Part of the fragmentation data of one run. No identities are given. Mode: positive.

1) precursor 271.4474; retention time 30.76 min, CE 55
-----
55.8179;89.1
57.6824;83.9
60.4863;72.1
73.3261;87.7
87.9087;76.4
194.5130;100.0
211.0801;90.4
252.2273;96.1
-----

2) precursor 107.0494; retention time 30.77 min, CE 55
-----
59.9924;100.0
62.9573;89.0
74.2205;89.0
-----

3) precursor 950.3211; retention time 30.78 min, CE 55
-----
67.4927;74.8
69.9148;70.6
85.7263;83.1
101.8394;75.6
103.9662;88.9
129.1792;82.4
181.5842;84.2
189.6130;77.6
253.6899;93.6
493.1861;100.0
-----

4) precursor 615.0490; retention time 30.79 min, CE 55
-----
153.0669;90.7
250.1713;95.3
383.3524;96.6
404.4643;100.0
-----

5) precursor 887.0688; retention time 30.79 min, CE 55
-----
64.7423;97.9
80.7575;86.9
90.3782;100.0
102.9678;95.6
167.5424;90.1
-----

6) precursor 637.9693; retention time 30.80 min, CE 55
-----
52.9272;76.6
124.0812;96.4
136.1772;85.2
202.8082;84.7
265.1295;89.1
344.0377;100.0
-----

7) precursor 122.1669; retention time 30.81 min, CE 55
-----
52.0729;74.8
69.7791;92.5
101.2886;100.0
105.6821;97.7
-----

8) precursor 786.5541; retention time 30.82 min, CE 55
-----
89.5704;80.8
145.5273;72.2
162.6873;75.9
449.3843;89.6
519.1642;100.0
-----

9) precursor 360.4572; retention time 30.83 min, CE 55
-----
60.5947;93.2
85.6724;85.0
123.6755;100.0
140.3276;86.8
169.9044;92.2
170.4411;88.9
188.5206;99.0
211.3467;85.2
239.9384;92.1
255.6967;98.2
-----

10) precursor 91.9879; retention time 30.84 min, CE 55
-----
51.8616;81.2
61.0327;100.0
88.2080;89.8
-----

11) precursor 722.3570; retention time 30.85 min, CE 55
-----
53.8898;70.2
71.5689;88.3
77.2201;82.9
104.9155;84.4
107.8349;86.6
112.4847;72.6
131.8835;81.2
164.4938;100.0
220.3527;83.7
367.5164;80.8
-----

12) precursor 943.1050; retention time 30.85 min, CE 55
-----
96.1029;76.3
104.0960;69.1
174.8226;68.8
433.8593;75.5
617.0731;83.2
821.5780;100.0
-----

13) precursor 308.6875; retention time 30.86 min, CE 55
-----
54.7598;86.8
77.8497;88.8
104.3256;92.8
138.8480;100.0
193.1263;90.5
242.2112;100.0
-----

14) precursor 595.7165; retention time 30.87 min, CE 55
-----
54.0224;75.8
100.8600;92.1
114.0856;84.9
423.7513;100.0
-----

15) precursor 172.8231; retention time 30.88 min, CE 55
-----
55.1508;85.6
58.8554;77.4
70.1617;83.9
79.1554;93.7
101.8907;100.0
-----

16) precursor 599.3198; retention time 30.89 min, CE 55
-----
56.0255;60.8
58.9923;66.4
91.9860;78.0
160.1134;100.0
247.2855;89.1
339.7581;92.5
366.7226;85.3
-----

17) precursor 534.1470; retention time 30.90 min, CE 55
-----
54.1409;67.3
63.4777;78.6
73.8171;71.7
92.3699;82.0
102.6664;91.0
126.4876;84.0
127.1208;100.0
155.5779;80.8
-----

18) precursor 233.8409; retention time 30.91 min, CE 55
-----
51.2812;80.8
59.6641;80.3
63.1416;78.4
63.6950;83.0
78.3464;83.3
96.9209;84.8
101.3466;82.7
107.8381;87.6
193.0802;100.0
-----

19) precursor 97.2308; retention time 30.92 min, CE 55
-----
53.2567;77.3
59.1357;94.6
61.2121;100.0
65.4934;82.0
68.6511;94.3
69.4930;88.3
70.0121;82.2
81.2770;82.4
-----

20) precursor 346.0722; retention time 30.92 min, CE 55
-----
50.9159;79.7
57.5346;80.7
68.5397;76.8
139.4957;88.3
271.1330;100.0
-----

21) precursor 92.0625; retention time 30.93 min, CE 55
-----
66.4472;100.0
68.9616;91.4
69.3560;88.5
-----

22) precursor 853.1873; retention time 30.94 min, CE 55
-----
62.1950;57.6
65.6049;58.1
66.8360;69.0
178.5358;89.5
233.2395;68.1
395.5853;75.5
751.9128;100.0
-----

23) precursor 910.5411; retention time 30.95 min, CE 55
-----
115.1413;88.2
204.1520;85.9
240.7245;91.1
685.8300;98.7
755.1843;100.0
-----

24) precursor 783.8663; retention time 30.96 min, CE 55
-----
59.6859;70.4
87.4126;82.9
122.7233;74.5
227.7979;89.0
240.8512;79.5
335.2740;100.0
-----

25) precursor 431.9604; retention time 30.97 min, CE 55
-----
51.0617;68.8
54.0186;92.8
57.0415;57.0
154.9576;85.9
181.2021;100.0
-----

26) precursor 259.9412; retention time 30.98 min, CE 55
-----
53.8832;82.7
59.8560;85.5
73.7823;82.6
104.5942;100.0
143.4011;89.3
164.2693;87.9
178.8862;89.6
232.5902;89.2
246.3418;91.1
251.6158;83.4
-----

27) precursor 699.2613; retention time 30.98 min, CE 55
-----
91.9918;62.3
109.9352;66.6
379.0918;86.4
386.3244;100.0
-----

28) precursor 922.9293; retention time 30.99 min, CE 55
-----
155.9208;81.7
200.9625;81.2
239.9632;91.8
373.7355;85.4
397.0573;88.5
490.1532;100.0
-----

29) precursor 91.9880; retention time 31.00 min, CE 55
-----
56.5955;94.8
58.3905;88.1
59.6307;100.0
60.3101;94.7
61.3013;95.1
72.7255;86.3
74.5453;91.5
75.8391;99.2
-----

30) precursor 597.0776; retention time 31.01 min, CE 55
-----
52.6784;64.4
55.2196;77.1
63.0856;67.6
92.1800;100.0
127.0094;84.4
139.9044;82.7
211.3531;87.0
-----

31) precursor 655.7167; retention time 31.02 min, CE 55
-----
73.6261;64.3
94.1084;71.7
119.7660;80.2
143.6231;80.4
172.2594;79.9
200.3909;91.9
533.3196;91.9
647.7867;100.0
-----

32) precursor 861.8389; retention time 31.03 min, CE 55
-----
89.9265;77.7
144.1236;81.0
189.1267;77.0
267.9108;79.9
420.2396;95.8
727.1857;87.9
730.7172;100.0
785.7606;86.2
-----

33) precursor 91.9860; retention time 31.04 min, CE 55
-----
50.0540;88.3
53.6423;77.3
53.8275;99.8
56.6556;89.1
66.4340;95.9
69.3063;100.0
69.5817;95.8
-----

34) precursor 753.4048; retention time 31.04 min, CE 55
-----
56.7825;63.6
64.9946;73.5
70.6267;69.0
168.4558;83.0
201.5186;100.0
-----

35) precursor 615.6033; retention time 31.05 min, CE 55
-----
55.3913;64.9
72.6702;67.4
120.7376;87.8
143.1655;93.8
176.7002;100.0
500.1535;93.4
-----

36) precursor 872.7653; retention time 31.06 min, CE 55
-----
70.9695;70.7
106.1131;80.2
115.8523;71.3
151.8254;76.2
158.2083;79.7
332.1420;94.8
347.7060;90.3
549.9772;100.0
-----

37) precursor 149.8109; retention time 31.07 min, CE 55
-----
55.6900;100.0
56.3336;97.9
82.2743;93.2
84.2833;93.7
89.3235;92.1
92.4482;89.6
97.6080;91.8
100.3495;94.1
101.9084;86.6
126.0040;90.6
-----

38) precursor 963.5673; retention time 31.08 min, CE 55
-----
70.2191;97.1
76.6328;75.8
101.1893;89.3
110.1762;92.1
112.0343;94.2
127.5064;89.2
503.8185;99.9
629.6404;100.0
-----

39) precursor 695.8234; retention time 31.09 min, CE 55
-----
50.0986;55.1
102.4070;71.0
118.4107;72.9
118.6841;75.1
236.0837;89.2
253.3239;83.0
328.9678;76.8
368.6351;86.3
394.6424;100.0
481.4896;90.7
-----

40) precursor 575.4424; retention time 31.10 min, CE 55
-----
233.1194;93.0
260.2469;87.4
332.8168;88.1
402.7097;100.0
507.9193;99.6
534.1451;93.2
-----

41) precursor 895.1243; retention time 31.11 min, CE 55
-----
72.8917;82.1
74.0674;75.7
118.0100;76.1
176.2015;90.3
200.7604;76.6
233.9492;88.4
490.9616;100.0
820.2416;91.4
-----

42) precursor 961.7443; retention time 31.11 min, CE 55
-----
167.0863;89.1
182.8010;91.8
378.2989;100.0
528.6600;100.0
598.7162;99.4
775.1328;88.8
-----

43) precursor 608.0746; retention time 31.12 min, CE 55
-----
50.0519;60.9
57.5495;61.3
71.1324;77.8
144.5304;82.6
195.4809;80.1
218.5788;97.1
426.6865;77.6
470.0884;100.0
-----

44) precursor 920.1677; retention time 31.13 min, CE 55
-----
85.8816;85.4
158.0594;86.7
275.0297;99.6
484.8472;100.0
517.6616;93.8
-----

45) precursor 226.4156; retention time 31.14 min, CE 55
-----
62.6065;79.9
65.8049;100.0
180.6748;97.6
-----

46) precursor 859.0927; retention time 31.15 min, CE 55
-----
61.9915;90.8
110.0348;75.8
173.1010;90.8
343.6707;81.3
803.6322;100.0
-----

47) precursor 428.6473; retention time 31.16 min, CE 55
-----
50.5082;73.9
54.2859;71.6
65.8690;80.8
179.0092;100.0
339.2192;82.3
354.2588;92.6
-----

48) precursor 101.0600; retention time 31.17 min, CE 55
-----
56.9464;83.1
87.2867;100.0
-----

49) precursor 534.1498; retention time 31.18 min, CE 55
-----
69.7725;89.5
222.7713;94.3
512.8608;100.0
-----

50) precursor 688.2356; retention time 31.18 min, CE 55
-----
54.9070;67.9
236.7870;75.5
360.1657;85.6
543.8379;100.0
-----

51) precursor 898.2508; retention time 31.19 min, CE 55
-----
66.5365;72.9
98.5763;79.3
166.9968;88.7
174.0515;73.6
440.2115;100.0
-----

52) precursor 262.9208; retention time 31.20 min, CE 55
-----
50.6794;92.6
66.3701;96.3
135.1756;100.0
147.5869;97.6
-----

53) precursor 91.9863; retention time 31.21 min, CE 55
-----
50.6235;100.0
51.1825;97.2
64.7607;85.3
80.8423;90.4
-----

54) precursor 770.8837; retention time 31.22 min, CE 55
-----
62.4440;76.7
64.0047;66.4
72.3821;93.8
102.4288;80.2
103.8430;88.4
140.5709;92.0
311.3858;100.0
362.3461;78.6
-----

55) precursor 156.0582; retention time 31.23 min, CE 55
-----
51.8129;79.5
63.4634;85.9
75.2953;100.0
101.4952;84.3
-----

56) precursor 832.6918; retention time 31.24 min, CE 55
-----
62.0366;79.5
70.9799;80.6
128.0542;91.0
219.7910;100.0
347.3434;97.7
412.6961;94.0
-----

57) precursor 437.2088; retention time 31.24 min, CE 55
-----
58.5690;76.3
61.6537;80.6
66.4300;82.6
87.3661;91.5
91.0831;82.3
99.6744;83.7
105.5245;84.0
105.7767;81.9
352.2569;96.6
403.5836;100.0
-----

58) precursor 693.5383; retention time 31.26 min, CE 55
-----
200.7853;89.2
486.9099;83.5
519.0383;100.0
656.4877;92.1
658.8405;94.6
-----

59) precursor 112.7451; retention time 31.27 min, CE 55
-----
52.5605;100.0
53.1563;75.9
53.1589;81.7
86.7876;94.7
105.3387;96.4
-----

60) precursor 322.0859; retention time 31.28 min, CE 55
-----
51.2292;74.0
68.5356;63.4
74.1490;61.5
75.7096;60.7
80.3037;62.8
126.2766;75.5
134.2597;83.7
180.9781;100.0
-----

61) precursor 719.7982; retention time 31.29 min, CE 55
-----
57.0622;61.8
74.9488;60.7
91.9593;69.0
130.8504;81.2
379.3412;81.1
483.2482;100.0
497.1761;82.8
-----

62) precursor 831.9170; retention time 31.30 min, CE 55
-----
308.9099;87.3
403.4047;100.0
474.3863;80.0
494.9915;98.2
539.0293;84.5
710.1249;89.7
-----

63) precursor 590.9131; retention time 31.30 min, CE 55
-----
138.0056;76.6
142.0914;86.2
204.2015;83.1
550.9461;100.0
-----

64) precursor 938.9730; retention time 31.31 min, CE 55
-----
77.0238;77.4
138.0801;100.0
202.1376;80.3
382.4105;93.2
-----

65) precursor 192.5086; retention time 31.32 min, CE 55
-----
57.0774;69.9
81.5006;79.3
102.7983;77.0
103.2202;100.0
114.5283;86.1
127.9952;85.2
134.5091;81.9
140.6112;84.7
151.6989;95.3
-----

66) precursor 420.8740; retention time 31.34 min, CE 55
-----
58.4350;66.8
113.9416;83.2
172.5280;75.4
197.6886;82.8
272.4137;100.0
-----

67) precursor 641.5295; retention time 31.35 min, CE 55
-----
57.8947;70.4
58.6287;69.3
81.7951;74.1
84.6475;82.3
102.2579;92.2
196.4319;89.7
312.1384;89.0
434.1830;100.0
-----

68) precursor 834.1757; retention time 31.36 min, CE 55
-----
66.2128;67.3
72.7588;71.3
80.6246;77.0
111.7497;68.3
140.3915;79.7
217.9653;68.9
314.6946;77.4
411.3426;100.0
-----

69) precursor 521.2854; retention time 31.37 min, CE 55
-----
52.9422;75.6
92.0040;90.3
127.8665;100.0
165.0527;94.0
446.7276;94.3
-----

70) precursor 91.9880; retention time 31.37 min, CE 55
-----
56.9675;90.1
63.7057;89.6
69.1425;98.0
77.1551;95.0
85.2206;100.0
86.7943;89.5
-----

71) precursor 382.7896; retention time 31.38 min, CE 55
-----
69.9493;79.2
140.4471;100.0
172.3845;90.4
191.3981;97.9
193.4581;93.8
-----

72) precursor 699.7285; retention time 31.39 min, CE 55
-----
52.7422;75.4
55.4892;72.0
60.5844;85.5
71.9937;92.0
137.3637;84.1
167.9472;100.0
464.8134;87.8
-----

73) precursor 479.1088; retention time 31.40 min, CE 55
-----
65.0633;65.0
67.2038;69.8
77.8601;67.1
78.1180;81.1
154.3140;91.0
173.4426;100.0
183.8045;87.9
195.3031;85.2
292.9377;94.8
395.6472;91.4
-----

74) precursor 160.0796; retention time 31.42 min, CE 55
-----
63.8530;78.4
65.4460;94.3
83.3199;100.0
109.6894;93.3
127.5257;93.5
141.1905;93.5
-----

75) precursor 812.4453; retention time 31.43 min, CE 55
-----
60.4899;68.3
61.6019;76.5
63.4879;84.4
115.4954;90.4
119.7931;74.9
155.4179;83.1
433.5599;100.0
541.5918;96.1
-----

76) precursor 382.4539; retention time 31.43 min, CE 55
-----
55.5195;72.8
81.7887;76.2
86.3506;100.0
128.1757;99.9
150.7018;79.1
173.2934;82.6
203.5692;79.5
277.1257;76.0
-----

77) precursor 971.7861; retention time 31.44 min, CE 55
-----
119.2843;89.1
128.7692;75.9
131.5668;84.8
136.5293;89.3
248.1793;87.4
433.7215;85.4
704.1522;100.0
-----

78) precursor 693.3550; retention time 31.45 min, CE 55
-----
55.9823;77.9
81.9217;92.0
160.9014;96.1
250.9425;86.0
367.0403;99.4
380.9277;100.0
498.2032;93.8
-----

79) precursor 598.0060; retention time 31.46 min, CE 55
-----
153.1545;69.8
338.0249;78.3
342.1838;82.0
407.6746;100.0
-----

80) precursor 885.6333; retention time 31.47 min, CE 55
-----
61.7375;84.4
77.4885;91.2
79.5822;82.8
84.9219;89.4
85.7112;96.4
105.4104;100.0
271.8169;94.3
317.4995;97.4
-----

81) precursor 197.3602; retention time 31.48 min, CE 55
-----
55.3387;72.3
68.0932;75.4
95.3975;85.7
112.1097;73.6
151.5390;72.5
172.3760;74.7
174.9899;78.5
181.5347;100.0
191.2842;71.7
195.4476;88.0
-----

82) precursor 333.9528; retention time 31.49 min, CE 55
-----
113.0424;96.1
116.0540;95.7
118.9445;100.0
171.0864;98.0
-----

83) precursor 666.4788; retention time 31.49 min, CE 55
-----
57.9793;69.0
78.0279;60.3
141.1523;64.7
316.2477;75.9
377.0348;100.0
496.0975;71.3
-----

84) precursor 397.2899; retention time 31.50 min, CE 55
-----
81.2284;91.7
89.1331;77.8
96.4969;85.2
98.2030;76.8
171.5802;91.2
181.2155;95.9
200.6076;100.0
-----

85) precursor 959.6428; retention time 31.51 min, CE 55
-----
86.9978;75.9
172.8812;85.6
292.6858;86.0
731.7122;87.8
913.2561;89.9
941.3826;100.0
-----

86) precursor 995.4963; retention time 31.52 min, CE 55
-----
119.0482;74.9
343.7524;85.9
343.7949;88.7
365.1360;80.9
365.8300;73.0
640.6726;89.6
648.9386;100.0
703.5227;83.6
736.3184;96.2
-----

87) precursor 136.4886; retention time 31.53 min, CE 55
-----
50.5193;73.3
54.6461;85.4
81.2442;100.0
94.1865;96.8
-----

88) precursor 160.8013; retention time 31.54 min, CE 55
-----
61.7422;93.8
99.1462;100.0
111.4116;88.3
134.9378;90.9
-----

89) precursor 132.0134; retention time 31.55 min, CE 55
-----
50.8988;77.0
51.5247;90.1
66.6584;96.7
68.2546;100.0
126.7587;91.8
-----

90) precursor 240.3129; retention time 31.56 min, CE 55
-----
57.1900;83.5
73.2038;89.1
82.4240;87.5
110.7128;100.0
168.4036;92.4
-----

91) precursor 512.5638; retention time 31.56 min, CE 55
-----
50.4142;76.8
50.4525;80.4
60.2613;71.5
65.2910;88.2
77.7975;83.7
106.2456;88.9
144.1326;88.3
164.1448;95.9
170.9504;89.6
221.7212;100.0
-----

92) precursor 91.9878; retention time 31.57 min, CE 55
-----
52.7513;85.4
57.8132;85.0
58.3124;100.0
-----

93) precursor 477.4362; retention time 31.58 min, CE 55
-----
50.5735;69.2
50.8421;74.3
58.9957;76.4
59.5135;65.5
74.5792;89.6
99.0552;75.2
164.5697;100.0
187.5092;79.1
305.5733;85.8
383.9446;90.8
-----

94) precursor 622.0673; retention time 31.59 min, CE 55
-----
58.9915;79.6
179.1070;81.6
280.7388;100.0
353.8690;88.4
421.2492;85.4
567.2756;92.0
-----

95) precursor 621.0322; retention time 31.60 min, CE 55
-----
68.0590;72.4
88.9823;85.2
94.0470;68.4
130.9161;86.0
141.0462;74.4
218.9543;82.0
295.2188;83.7
323.3099;85.7
501.8067;89.0
594.9349;100.0
-----

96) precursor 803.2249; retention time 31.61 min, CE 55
-----
119.8378;68.9
128.1670;67.2
244.1980;81.9
286.8577;77.6
457.9067;83.9
557.4432;100.0
764.9570;85.7
-----

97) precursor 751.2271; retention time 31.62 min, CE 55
-----
56.9606;61.8
74.0732;75.6
76.9958;99.6
193.8940;85.7
279.9675;100.0
404.4566;86.2
-----

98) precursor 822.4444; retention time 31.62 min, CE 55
-----
81.8843;84.0
104.9643;84.3
107.8840;80.3
125.8349;81.4
184.8460;91.6
202.7802;85.7
290.7926;96.2
453.7333;94.4
794.9950;100.0
-----

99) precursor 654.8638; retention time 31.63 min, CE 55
-----
61.0010;76.9
76.0739;73.9
109.9420;81.7
158.8665;77.7
176.8797;87.4
192.8960;95.8
306.0447;80.2
520.4666;100.0
-----

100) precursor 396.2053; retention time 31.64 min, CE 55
-----
53.5857;76.4
75.6105;82.1
115.2070;93.1
124.9307;78.2
128.2341;96.6
133.5289;94.3
168.2933;86.2
239.5846;100.0
287.0374;89.5
331.0691;99.7
-----

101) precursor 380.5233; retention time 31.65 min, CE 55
-----
60.0016;82.8
60.8021;84.9
108.7072;89.9
110.3377;100.0
134.9275;88.7
336.4492;97.2
355.0769;94.1
-----

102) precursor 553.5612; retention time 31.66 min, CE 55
-----
52.2252;100.0
87.8475;98.2
113.5593;98.4
133.8542;98.1
211.4165;95.4
-----

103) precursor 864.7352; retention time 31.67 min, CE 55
-----
94.8739;80.9
124.8816;82.4
186.7782;87.4
389.8734;94.6
434.8883;90.7
643.7973;92.2
700.6824;100.0
-----

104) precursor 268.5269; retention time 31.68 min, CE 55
-----
55.7855;85.5
71.7732;100.0
91.9018;80.9
95.5252;97.2
102.5763;86.6
143.7943;83.6
-----

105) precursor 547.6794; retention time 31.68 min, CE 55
-----
135.0043;100.0
147.8503;95.8
178.9415;83.3
449.0854;97.1
-----

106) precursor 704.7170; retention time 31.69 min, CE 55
-----
64.7517;79.2
69.6661;81.2
117.8124;100.0
136.9810;92.3
214.5327;84.9
390.0894;96.1
-----

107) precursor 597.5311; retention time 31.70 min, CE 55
-----
64.9120;83.4
104.9488;93.2
172.0760;100.0
203.0510;93.7
386.0186;97.3
-----

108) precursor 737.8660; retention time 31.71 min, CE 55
-----
56.6244;77.4
75.4958;97.7
95.2269;88.7
99.6517;99.5
107.7523;98.3
150.6970;100.0
241.8657;90.9
423.3547;92.0
-----

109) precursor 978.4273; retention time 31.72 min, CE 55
-----
144.8920;95.8
431.6971;85.0
597.6846;98.0
599.8156;93.6
660.0099;85.5
839.7249;83.2
839.9141;100.0
-----

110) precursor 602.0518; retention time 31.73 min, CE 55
-----
52.1124;68.9
98.1785;79.4
101.6777;90.8
125.5971;88.0
152.7902;94.3
158.9713;83.5
463.5366;100.0
-----

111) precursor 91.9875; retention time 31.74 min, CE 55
-----
83.4194;93.6
85.8503;100.0
-----

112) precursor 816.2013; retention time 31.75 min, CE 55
-----
98.1276;69.0
157.0399;81.0
191.8320;79.9
288.9335;100.0
299.7802;77.9
351.9174;77.8
484.7564;82.6
700.8904;95.0
-----

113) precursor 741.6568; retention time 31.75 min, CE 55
-----
249.0319;81.3
252.1923;80.8
426.3519;82.6
554.5244;100.0
639.5253;77.1
656.9454;79.3
-----

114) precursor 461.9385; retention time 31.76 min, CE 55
-----
54.0258;62.3
131.1665;82.1
143.9090;79.4
196.1751;87.3
304.8098;100.0
309.2196;94.4
452.8716;90.3
-----

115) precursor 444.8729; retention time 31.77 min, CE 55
-----
52.2059;69.3
56.7074;69.2
59.3273;70.5
71.0526;88.5
112.6916;100.0
123.7058;84.6
157.3860;87.2
285.9574;95.8
403.3978;97.2
-----

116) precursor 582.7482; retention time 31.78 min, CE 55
-----
58.7489;73.9
70.4009;84.1
86.3009;86.6
140.3476;89.0
161.2636;87.5
165.6595;91.5
279.1001;95.1
461.0441;100.0
-----

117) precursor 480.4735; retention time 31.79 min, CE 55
-----
50.9098;73.6
52.0533;75.2
53.9070;75.6
62.9282;95.4
211.1758;92.4
256.9573;100.0
288.7053;97.2
-----

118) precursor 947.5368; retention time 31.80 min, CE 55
-----
67.8762;85.5
133.6140;100.0
153.5801;90.9
177.5712;91.1
236.0705;92.5
242.3441;92.5
-----

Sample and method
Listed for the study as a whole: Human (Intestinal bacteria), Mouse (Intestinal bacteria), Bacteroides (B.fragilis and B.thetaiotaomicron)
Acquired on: Thermo Q-Exactive HF
Method: Fmoc-derivatization-LC-HRMS
Material: culture medium supernatant
Treatment: 13C-labelled inulin tracer
Time: 24 h
Data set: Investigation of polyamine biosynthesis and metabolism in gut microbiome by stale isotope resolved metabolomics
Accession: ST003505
